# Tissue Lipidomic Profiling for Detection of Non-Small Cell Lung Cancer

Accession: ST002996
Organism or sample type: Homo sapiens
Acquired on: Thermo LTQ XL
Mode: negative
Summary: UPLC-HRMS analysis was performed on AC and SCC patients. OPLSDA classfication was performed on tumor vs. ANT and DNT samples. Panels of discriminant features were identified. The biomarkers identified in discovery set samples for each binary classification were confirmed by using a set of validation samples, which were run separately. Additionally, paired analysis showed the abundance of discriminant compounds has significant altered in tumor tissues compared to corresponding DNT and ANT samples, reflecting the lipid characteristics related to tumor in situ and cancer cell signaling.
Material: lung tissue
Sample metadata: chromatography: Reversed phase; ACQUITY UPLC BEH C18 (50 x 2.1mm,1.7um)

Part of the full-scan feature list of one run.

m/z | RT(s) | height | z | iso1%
246.852 | 1011 | 6.8e4 | - | -
220.877 | 1011 | 6.3e4 | - | -
310.954 | 1011 | 4.9e4 | - | -
136.039 | 1012 | 6.0e4 | - | -
143.035 | 1013 | 8.8e4 | - | -
300.920 | 1013 | 6.4e4 | - | -
160.014 | 1013 | 5.8e4 | - | -
139.006 | 1015 | 3.4e5 | - | -
181.062 | 1015 | 1.6e5 | - | -
164.926 | 1015 | 6.0e4 | - | -
514.064 | 1015 | 4.8e4 | - | -
137.023 | 1017 | 2.8e5 | - | -
119.034 | 1017 | 8.2e4 | - | -
215.837 | 1017 | 4.8e4 | - | -
212.057 | 1019 | 5.2e4 | - | -
131.070 | 1019 | 5.1e4 | - | -
111.019 | 1019 | 4.9e4 | - | -
377.061 | 1020 | 6.4e4 | - | -
144.027 | 1020 | 6.1e4 | - | -
249.115 | 1020 | 5.9e4 | - | -
475.256 | 1020 | 5.0e4 | - | -
295.082 | 1020 | 4.8e4 | - | -
323.060 | 1021 | 5.3e4 | - | -
183.004 | 1021 | 5.2e4 | - | -
352.708 | 1022 | 8.4e4 | - | -
741.185 | 1022 | 5.3e4 | - | -
134.893 | 1024 | 3.2e5 | - | -
219.051 | 1024 | 5.2e4 | - | -
145.050 | 1025 | 7.9e4 | - | -
130.050 | 1025 | 6.7e4 | - | -
236.028 | 1025 | 5.7e4 | - | -
139.006 | 1026 | 2.8e5 | - | -
235.062 | 1026 | 6.3e4 | - | -
177.030 | 1026 | 5.4e4 | - | -
269.212 | 1026 | 5.2e4 | - | -
131.035 | 1027 | 8.2e4 | - | -
186.887 | 1027 | 6.8e4 | - | -
405.080 | 1027 | 5.8e4 | - | -
230.931 | 1027 | 5.2e4 | - | -
182.856 | 1028 | 5.7e4 | - | -
166.014 | 1028 | 5.3e4 | - | -
134.893 | 1029 | 3.6e5 | - | -
112.981 | 1029 | 1.2e5 | - | -
189.041 | 1029 | 5.9e4 | - | -
104.024 | 1031 | 5.6e4 | - | -
174.030 | 1031 | 4.8e4 | - | -
387.089 | 1032 | 7.3e4 | - | -
278.093 | 1033 | 5.1e4 | - | -
143.035 | 1034 | 7.9e4 | - | -
411.126 | 1034 | 4.8e4 | - | -
183.004 | 1035 | 6.0e4 | - | -
297.243 | 1035 | 5.3e4 | - | -
131.035 | 1038 | 8.1e4 | - | -
169.086 | 1039 | 7.1e4 | - | -
112.998 | 1039 | 5.4e4 | - | -
177.040 | 1039 | 5.3e4 | - | -
139.014 | 1039 | 4.8e4 | - | -
115.039 | 1040 | 5.1e4 | - | -
367.907 | 1040 | 4.8e4 | - | -
135.055 | 1041 | 4.9e4 | - | -
482.037 | 1041 | 4.8e4 | - | -
181.062 | 1042 | 1.6e5 | - | -
635.294 | 1042 | 5.6e4 | - | -
139.006 | 1043 | 2.9e5 | - | -
219.052 | 1043 | 8.0e4 | - | -
532.177 | 1043 | 6.9e4 | - | -
248.849 | 1043 | 5.6e4 | - | -
341.055 | 1045 | 5.9e4 | - | -
135.030 | 1045 | 5.5e4 | - | -
168.056 | 1045 | 5.1e4 | - | -
152.977 | 1045 | 5.0e4 | - | -
455.069 | 1046 | 6.6e4 | - | -
159.019 | 1046 | 4.8e4 | - | -
146.897 | 1047 | 5.9e4 | - | -
514.064 | 1047 | 5.7e4 | - | -
724.912 | 1047 | 5.3e4 | - | -
134.893 | 1048 | 3.2e5 | - | -
112.989 | 1048 | 9.4e4 | - | -
135.894 | 1048 | 5.8e4 | - | -
235.062 | 1048 | 5.0e4 | - | -
255.072 | 1049 | 5.1e4 | - | -
191.045 | 1050 | 5.4e4 | - | -
432.144 | 1050 | 5.3e4 | - | -
210.848 | 1050 | 5.2e4 | - | -
436.048 | 1050 | 5.1e4 | - | -
166.014 | 1050 | 5.0e4 | - | -
181.137 | 1052 | 6.6e4 | - | -
187.061 | 1052 | 5.8e4 | - | -
467.055 | 1052 | 5.3e4 | - | -
162.838 | 1052 | 5.0e4 | - | -
289.056 | 1055 | 4.9e4 | - | -
125.023 | 1056 | 5.9e4 | - | -
425.142 | 1056 | 5.0e4 | - | -
161.010 | 1056 | 4.8e4 | - | -
196.062 | 1056 | 4.8e4 | - | -
208.848 | 1058 | 6.0e4 | - | -
219.878 | 1060 | 6.0e4 | - | -
188.046 | 1061 | 5.4e4 | - | -
472.093 | 1061 | 4.9e4 | - | -
139.006 | 1062 | 3.3e5 | - | -
176.887 | 1062 | 5.4e4 | - | -
160.014 | 1062 | 5.1e4 | - | -
366.940 | 1062 | 5.0e4 | - | -
455.135 | 1063 | 6.1e4 | - | -
249.964 | 1063 | 5.2e4 | - | -
377.111 | 1064 | 6.3e4 | - | -
134.893 | 1065 | 3.5e5 | - | -
112.988 | 1065 | 1.1e5 | - | -
145.051 | 1067 | 9.8e4 | - | -
136.039 | 1067 | 4.9e4 | - | -
226.830 | 1067 | 4.9e4 | - | -
234.929 | 1068 | 5.2e4 | - | -
139.006 | 1069 | 3.5e5 | - | -
185.081 | 1069 | 6.6e4 | - | -
186.887 | 1070 | 5.0e4 | - | -
134.893 | 1072 | 3.7e5 | - | -
310.954 | 1075 | 5.4e4 | - | -
